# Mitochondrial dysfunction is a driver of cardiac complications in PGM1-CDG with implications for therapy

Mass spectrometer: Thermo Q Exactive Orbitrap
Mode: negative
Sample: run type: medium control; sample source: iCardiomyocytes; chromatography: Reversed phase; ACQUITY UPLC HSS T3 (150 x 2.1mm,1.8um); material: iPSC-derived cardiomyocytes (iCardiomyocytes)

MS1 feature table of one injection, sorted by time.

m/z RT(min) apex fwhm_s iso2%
378.337 31.10 7.9e6 10 3
355.295 31.10 4.0e6 12 -
394.343 31.10 6.7e5 9 -
416.321 31.11 1.2e6 10 -
424.343 31.11 1.1e6 11 -
415.354 31.11 8.0e5 13 -
443.349 31.11 6.4e5 59 -
384.173 31.11 4.2e5 16 -
481.401 31.12 1.1e6 10 -
130.944 31.14 1.2e7 5 -
383.174 31.14 4.0e6 22 -
87.009 31.14 3.0e6 43 -
414.314 31.14 1.4e6 14 -
323.153 31.14 1.0e6 17 -
530.370 31.14 6.1e5 12 -
223.083 31.14 4.2e5 16 -
385.171 31.15 4.0e5 19 -
125.097 31.17 5.5e5 13 -
484.376 31.17 4.5e5 10 -
759.663 31.18 1.4e6 13 12
509.394 31.18 4.1e5 11 -
130.944 31.19 1.1e7 8 -
254.249 31.19 3.6e6 10 -
773.679 31.19 6.7e5 12 -
578.491 31.20 6.8e5 35 -
806.733 31.20 4.5e5 9 -
873.748 31.20 4.0e5 13 -
253.217 31.22 6.9e6 12 -
314.269 31.22 8.5e5 11 -
439.318 31.24 1.4e6 14 -
509.433 31.24 3.8e5 11 -
556.386 31.28 1.4e6 13 -
411.322 31.28 7.4e5 16 -
447.344 31.29 7.2e5 13 18
454.354 31.30 6.8e5 16 -
212.080 31.30 4.2e5 27 -
269.260 31.31 5.9e5 14 -
557.390 31.31 5.1e5 10 -
542.454 31.31 3.7e5 36 -
220.207 31.34 6.8e5 12 -
